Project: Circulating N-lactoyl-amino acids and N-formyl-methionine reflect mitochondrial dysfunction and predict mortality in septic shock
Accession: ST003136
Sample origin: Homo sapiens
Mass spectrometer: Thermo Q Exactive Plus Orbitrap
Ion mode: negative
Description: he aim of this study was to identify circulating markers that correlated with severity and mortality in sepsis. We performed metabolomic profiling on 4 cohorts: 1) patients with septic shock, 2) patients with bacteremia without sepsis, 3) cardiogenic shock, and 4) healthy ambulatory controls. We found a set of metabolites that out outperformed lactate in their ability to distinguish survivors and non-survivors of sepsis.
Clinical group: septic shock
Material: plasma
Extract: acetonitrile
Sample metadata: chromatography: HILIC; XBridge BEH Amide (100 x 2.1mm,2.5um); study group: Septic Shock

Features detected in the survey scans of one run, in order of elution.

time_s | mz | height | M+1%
377 | 87.009 | 1.7e6 | -
377 | 104.036 | 9.0e5 | -
377 | 262.104 | 8.0e5 | -
377 | 359.120 | 7.8e5 | -
377 | 286.974 | 6.5e5 | -
377 | 113.024 | 6.3e5 | -
377 | 368.977 | 5.6e5 | -
377 | 221.067 | 4.6e5 | -
377 | 117.017 | 3.5e5 | -
377 | 351.057 | 3.5e5 | -
377 | 516.951 | 2.4e5 | -
377 | 434.948 | 2.0e5 | -
377 | 74.025 | 1.2e5 | -
379 | 168.078 | 1.6e6 | -
379 | 131.046 | 1.0e6 | -
379 | 119.035 | 9.2e5 | -
379 | 100.986 | 7.3e5 | -
379 | 496.179 | 5.6e5 | 18
379 | 125.024 | 5.3e5 | -
379 | 261.059 | 4.8e5 | -
379 | 149.045 | 4.5e5 | -
379 | 621.036 | 2.6e5 | -
379 | 367.105 | 1.7e5 | -
379 | 227.115 | 1.5e5 | -
379 | 197.055 | 1.3e5 | -
380 | 649.095 | 1.5e6 | 46
380 | 627.112 | 1.2e6 | 46
380 | 122.025 | 1.0e6 | -
380 | 129.019 | 9.9e5 | -
380 | 671.077 | 9.0e5 | 49
380 | 581.044 | 8.4e5 | 32
380 | 515.098 | 7.4e5 | -
380 | 143.035 | 7.1e5 | -
380 | 132.030 | 6.7e5 | -
380 | 177.040 | 4.9e5 | -
380 | 377.086 | 4.5e5 | -
380 | 97.029 | 3.8e5 | -
380 | 395.056 | 3.7e5 | -
380 | 166.984 | 3.3e5 | -
380 | 457.031 | 2.9e5 | -
380 | 112.040 | 2.9e5 | -
380 | 146.046 | 2.7e5 | -
380 | 663.047 | 2.5e5 | -
380 | 431.022 | 2.5e5 | -
380 | 220.065 | 2.2e5 | -
380 | 297.083 | 2.0e5 | -
380 | 286.105 | 2.0e5 | -
380 | 78.265 | 1.8e5 | -
380 | 293.176 | 1.8e5 | -
380 | 240.001 | 1.8e5 | -
380 | 321.130 | 1.7e5 | -
380 | 451.111 | 1.5e5 | -
380 | 128.035 | 1.3e5 | -
380 | 110.009 | 1.2e5 | -
380 | 175.061 | 1.2e5 | -
380 | 308.099 | 1.1e5 | -
380 | 253.032 | 1.1e5 | -
380 | 357.030 | 1.1e5 | -
380 | 160.061 | 1.0e5 | -
380 | 158.989 | 1.0e5 | -
380 | 283.264 | 1.0e5 | -
380 | 167.021 | 9.3e4 | -
380 | 217.083 | 9.1e4 | -
380 | 207.051 | 7.9e4 | -
381 | 101.061 | 1.0e6 | -
381 | 88.988 | 7.9e5 | -
381 | 355.088 | 6.9e5 | -
381 | 248.023 | 3.7e5 | -
381 | 185.057 | 3.1e5 | -
381 | 261.073 | 3.0e5 | -
381 | 115.004 | 2.9e5 | -
381 | 135.027 | 2.8e5 | -
381 | 204.034 | 2.1e5 | -
381 | 201.025 | 2.0e5 | -
381 | 351.009 | 2.0e5 | -
381 | 190.036 | 1.8e5 | -
381 | 376.118 | 1.8e5 | -
381 | 178.072 | 1.8e5 | -
381 | 247.094 | 1.6e5 | -
381 | 211.061 | 1.4e5 | -
381 | 109.041 | 9.9e4 | -
381 | 230.067 | 8.4e4 | -
382 | 204.099 | 1.5e5 | -
382 | 445.093 | 1.4e5 | -
382 | 323.092 | 1.4e5 | -
382 | 410.124 | 9.5e4 | -
383 | 396.115 | 9.7e5 | 14
383 | 91.030 | 2.1e5 | -
384 | 204.971 | 8.3e5 | -
384 | 112.937 | 6.2e5 | -
384 | 327.058 | 4.5e5 | -
384 | 164.978 | 2.6e5 | -
384 | 349.040 | 1.7e5 | -
384 | 96.009 | 1.5e5 | -
384 | 279.072 | 1.3e5 | -
384 | 182.989 | 1.3e5 | -
386 | 100.986 | 8.4e5 | -
386 | 270.943 | 2.2e5 | -
386 | 352.946 | 2.1e5 | -
386 | 392.938 | 1.1e5 | -
386 | 188.939 | 1.1e5 | -
387 | 171.041 | 9.3e5 | -
387 | 103.040 | 8.9e5 | -
387 | 233.078 | 6.2e5 | -
387 | 215.067 | 3.8e5 | -
387 | 211.034 | 3.1e5 | -
387 | 189.052 | 2.0e5 | -
387 | 255.060 | 1.9e5 | -
387 | 435.153 | 1.1e5 | -
387 | 255.048 | 1.1e5 | -
387 | 310.935 | 9.5e4 | -
387 | 474.941 | 8.6e4 | -
387 | 285.989 | 8.0e4 | -
388 | 353.149 | 6.4e5 | -
388 | 172.958 | 5.9e5 | -
388 | 185.076 | 4.2e5 | -
388 | 116.929 | 3.7e5 | -
388 | 257.126 | 2.6e5 | -
388 | 105.038 | 2.5e5 | -
388 | 229.094 | 2.2e5 | -
388 | 416.145 | 1.6e5 | -
388 | 118.041 | 1.5e5 | -
388 | 508.218 | 1.3e5 | -
388 | 673.231 | 1.3e5 | -
388 | 93.010 | 1.3e5 | -
388 | 264.109 | 1.2e5 | -
388 | 389.126 | 1.1e5 | -
388 | 352.146 | 8.9e4 | -
388 | 90.019 | 8.6e4 | -
389 | 147.041 | 3.1e5 | -
389 | 357.104 | 3.0e5 | -
389 | 194.906 | 2.2e5 | -
389 | 318.020 | 1.0e5 | -
390 | 166.015 | 1.3e6 | -
390 | 296.038 | 8.4e5 | 7
390 | 122.025 | 6.1e5 | -
390 | 190.036 | 4.6e5 | -
390 | 344.006 | 4.6e5 | -
390 | 240.938 | 2.4e5 | -
390 | 424.049 | 9.1e4 | -
392 | 200.945 | 1.7e6 | -
392 | 96.949 | 3.1e5 | -
392 | 120.938 | 2.6e5 | -
392 | 274.105 | 2.0e5 | -
392 | 451.116 | 1.9e5 | -
392 | 394.006 | 9.7e4 | -
393 | 79.957 | 1.7e6 | -
393 | 456.808 | 1.4e6 | -
393 | 314.877 | 1.1e6 | -
393 | 218.905 | 1.1e6 | -
393 | 238.891 | 1.1e6 | -
393 | 411.020 | 7.9e5 | 21
393 | 254.894 | 7.4e5 | -
393 | 576.757 | 6.1e5 | -
393 | 434.826 | 5.5e5 | -
393 | 236.884 | 4.8e5 | -
393 | 236.078 | 3.7e5 | -
393 | 232.883 | 3.7e5 | -
393 | 338.854 | 3.0e5 | -
393 | 198.919 | 3.0e5 | -
393 | 198.927 | 3.0e5 | -
393 | 218.913 | 2.0e5 | -
393 | 197.923 | 1.9e5 | -
393 | 217.909 | 1.7e5 | -
393 | 578.753 | 1.7e5 | -
393 | 136.953 | 1.5e5 | -
393 | 180.942 | 1.5e5 | -
393 | 161.948 | 1.5e5 | -
393 | 95.952 | 1.5e5 | -
393 | 100.960 | 1.4e5 | -
393 | 472.782 | 1.2e5 | -
393 | 508.987 | 1.2e5 | -
393 | 240.887 | 1.0e5 | -
393 | 92.026 | 9.6e4 | -
394 | 632.205 | 1.0e6 | 25
394 | 97.483 | 2.9e5 | -
394 | 696.707 | 2.9e5 | -
394 | 96.441 | 2.8e5 | -
394 | 259.839 | 2.7e5 | -
394 | 458.803 | 2.4e5 | -
394 | 592.732 | 1.1e5 | -
394 | 134.916 | 1.0e5 | -
395 | 85.030 | 6.6e5 | -
395 | 358.841 | 2.8e5 | -
395 | 230.031 | 2.4e5 | -
395 | 478.790 | 2.1e5 | -
395 | 248.973 | 1.9e5 | -
395 | 598.740 | 1.1e5 | -
395 | 130.087 | 9.1e4 | -
396 | 270.977 | 1.0e6 | -
396 | 306.998 | 7.5e5 | -
396 | 252.915 | 6.0e5 | -
396 | 355.088 | 3.7e5 | -
396 | 401.051 | 3.0e5 | -
396 | 246.976 | 2.9e5 | -
396 | 196.885 | 2.5e5 | -
396 | 380.823 | 1.8e5 | -
396 | 175.937 | 1.6e5 | -
396 | 288.987 | 1.5e5 | -
396 | 293.019 | 1.4e5 | -
396 | 116.983 | 1.3e5 | -
396 | 291.003 | 1.2e5 | -
396 | 157.123 | 9.3e4 | -
396 | 114.933 | 9.1e4 | -
396 | 260.089 | 8.8e4 | -
397 | 201.052 | 3.4e5 | -
397 | 116.929 | 3.0e5 | -
397 | 282.948 | 2.4e5 | -
397 | 342.877 | 1.8e5 | -
397 | 219.062 | 1.7e5 | -
397 | 303.083 | 1.7e5 | -
397 | 563.183 | 1.0e5 | -
397 | 90.010 | 8.0e4 | -
399 | 175.025 | 1.7e6 | -
399 | 135.030 | 1.0e6 | -
399 | 289.068 | 8.3e5 | -
399 | 92.035 | 7.1e5 | -
399 | 193.035 | 2.9e5 | -
399 | 157.014 | 2.8e5 | -
399 | 139.040 | 2.6e5 | -
399 | 373.010 | 1.9e5 | -
399 | 274.057 | 1.8e5 | -
399 | 248.023 | 1.6e5 | -
399 | 219.051 | 1.5e5 | -
399 | 163.025 | 1.3e5 | -
399 | 204.033 | 9.8e4 | -
399 | 117.016 | 9.6e4 | -
400 | 411.033 | 8.5e5 | -
400 | 96.970 | 5.6e5 | -
400 | 367.028 | 3.5e5 | -
400 | 405.028 | 2.3e5 | -
400 | 206.997 | 1.8e5 | -
400 | 145.014 | 8.2e4 | -
401 | 605.157 | 1.3e6 | -
402 | 123.043 | 1.5e6 | -
402 | 145.540 | 9.3e5 | -
402 | 143.082 | 8.9e5 | -
402 | 187.072 | 7.9e5 | -
402 | 913.211 | 6.9e5 | 39
402 | 288.392 | 6.3e5 | -
402 | 114.056 | 4.7e5 | -
402 | 347.003 | 3.6e5 | -
402 | 86.024 | 3.3e5 | -
402 | 973.140 | 2.2e5 | -
402 | 272.071 | 1.6e5 | -
402 | 123.545 | 1.5e5 | -
402 | 203.068 | 1.1e5 | -
402 | 100.040 | 8.5e4 | -
403 | 164.510 | 1.1e6 | -
403 | 159.114 | 1.1e6 | -
403 | 951.158 | 1.0e6 | 31
403 | 340.022 | 9.0e5 | -
403 | 989.105 | 8.3e5 | -
403 | 165.009 | 8.3e5 | -
403 | 643.104 | 7.3e5 | 36
403 | 203.104 | 6.7e5 | -
403 | 82.259 | 5.0e5 | -
403 | 77.298 | 4.9e5 | -
403 | 337.021 | 4.7e5 | -
403 | 169.977 | 4.6e5 | -
403 | 157.098 | 4.4e5 | -
403 | 496.046 | 4.3e5 | -
403 | 292.101 | 4.2e5 | -
403 | 236.023 | 4.0e5 | -
403 | 663.061 | 3.8e5 | -
403 | 132.030 | 3.8e5 | -
403 | 329.234 | 3.7e5 | -
403 | 342.000 | 3.6e5 | -
403 | 166.510 | 3.2e5 | -
403 | 215.067 | 2.9e5 | -
403 | 255.233 | 2.6e5 | -
403 | 73.023 | 2.4e5 | -
403 | 101.048 | 1.8e5 | -
403 | 87.032 | 1.8e5 | -
403 | 201.088 | 1.3e5 | -
403 | 74.025 | 1.3e5 | -
403 | 171.078 | 1.2e5 | -
403 | 125.987 | 1.0e5 | -
403 | 105.047 | 9.7e4 | -
403 | 149.055 | 9.3e4 | -
403 | 148.040 | 8.8e4 | -
404 | 721.068 | 1.5e6 | 26
404 | 426.996 | 8.9e5 | 18
404 | 369.060 | 5.7e5 | -
404 | 505.040 | 5.7e5 | -
404 | 681.050 | 4.9e5 | -
404 | 366.986 | 3.0e5 | -
404 | 353.073 | 2.5e5 | -
404 | 625.115 | 2.1e5 | -
404 | 244.001 | 1.9e5 | -
404 | 348.999 | 1.3e5 | -
406 | 89.025 | 1.5e6 | -
406 | 103.040 | 1.0e6 | -
406 | 101.061 | 9.4e5 | -
406 | 237.007 | 8.5e5 | -
406 | 397.079 | 2.4e5 | -
406 | 632.204 | 1.6e5 | -
407 | 118.999 | 2.1e5 | -
407 | 391.008 | 1.8e5 | -
407 | 188.057 | 1.5e5 | -
408 | 96.970 | 1.1e6 | -
408 | 435.045 | 2.8e5 | -
408 | 219.014 | 1.1e5 | -
409 | 87.009 | 1.1e6 | -
409 | 85.030 | 6.6e5 | -
409 | 146.046 | 3.8e5 | -
409 | 91.030 | 2.2e5 | -
409 | 117.019 | 1.8e5 | -
409 | 337.040 | 1.8e5 | -
409 | 307.078 | 1.6e5 | -
409 | 217.016 | 1.4e5 | -
409 | 372.971 | 1.1e5 | -
409 | 189.588 | 9.8e4 | -
409 | 935.194 | 9.7e4 | -
409 | 192.468 | 9.7e4 | -
410 | 294.993 | 1.1e6 | -
410 | 101.061 | 1.0e6 | -
410 | 103.040 | 9.9e5 | -
410 | 119.035 | 7.4e5 | -
410 | 235.046 | 2.9e5 | -
410 | 293.997 | 2.7e5 | -
410 | 266.088 | 1.8e5 | -
410 | 239.077 | 9.2e4 | -
410 | 703.033 | 8.1e4 | -
410 | 334.125 | 8.0e4 | -
411 | 92.035 | 8.3e5 | -
411 | 389.061 | 1.7e5 | -
411 | 305.063 | 1.3e5 | -
411 | 143.021 | 8.2e4 | -
413 | 449.153 | 5.1e5 | 17
413 | 343.053 | 3.8e5 | -
413 | 401.069 | 2.1e5 | -
413 | 93.010 | 1.3e5 | -
413 | 665.085 | 1.3e5 | 26
413 | 407.089 | 9.3e4 | -
413 | 288.987 | 8.3e4 | -
414 | 433.014 | 2.6e5 | 15
414 | 190.929 | 1.6e5 | -
414 | 118.942 | 1.6e5 | -
414 | 190.991 | 1.3e5 | -
414 | 261.073 | 1.3e5 | -
414 | 191.047 | 8.4e4 | -
415 | 83.025 | 7.5e5 | 5
415 | 88.988 | 7.3e5 | -
415 | 190.934 | 1.3e5 | -
415 | 213.002 | 9.3e4 | -
415 | 200.945 | 9.0e4 | -
415 | 426.162 | 8.9e4 | -
416 | 73.030 | 5.5e5 | -
416 | 191.107 | 2.3e5 | -
417 | 196.976 | 4.5e5 | -
417 | 335.047 | 3.1e5 | -
417 | 247.057 | 2.7e5 | 12
417 | 91.030 | 2.4e5 | -
417 | 357.029 | 1.4e5 | -
417 | 74.025 | 9.8e4 | -
417 | 563.183 | 8.1e4 | -
419 | 212.075 | 2.4e5 | -
419 | 229.046 | 1.0e5 | -
420 | 161.046 | 5.7e5 | 9
420 | 122.025 | 1.8e5 | -
420 | 253.032 | 1.4e5 | -
420 | 448.991 | 1.0e5 | -
420 | 143.916 | 1.0e5 | -
420 | 238.093 | 8.2e4 | -
421 | 87.009 | 7.5e5 | -
421 | 248.023 | 8.5e4 | -
422 | 217.120 | 1.8e5 | -
422 | 245.125 | 1.7e5 | -
423 | 120.012 | 5.7e5 | -
423 | 307.151 | 1.7e5 | -
423 | 300.991 | 1.5e5 | -
423 | 151.984 | 1.1e5 | -
423 | 240.015 | 9.6e4 | -
423 | 569.054 | 9.5e4 | -
423 | 411.043 | 9.2e4 | -
423 | 336.994 | 8.7e4 | -
423 | 313.172 | 8.1e4 | -
425 | 136.033 | 9.6e5 | 6
425 | 260.999 | 7.6e5 | 6
425 | 116.929 | 2.1e5 | -
426 | 133.014 | 1.0e6 | -
426 | 73.030 | 5.4e5 | -
426 | 191.012 | 3.4e5 | -
426 | 358.976 | 1.3e5 | -
426 | 343.002 | 1.0e5 | -
427 | 320.062 | 2.3e5 | -
427 | 503.162 | 1.1e5 | -
427 | 418.111 | 8.6e4 | -
427 | 302.052 | 8.5e4 | -
428 | 112.052 | 4.6e5 | -
431 | 221.060 | 2.2e5 | -
431 | 722.708 | 1.9e5 | 88
432 | 91.030 | 2.2e5 | -
433 | 94.981 | 4.2e5 | -
433 | 203.104 | 2.7e5 | -
434 | 368.059 | 1.3e5 | -
436 | 190.933 | 8.3e4 | -
437 | 91.030 | 2.2e5 | -
437 | 191.109 | 9.0e4 | -
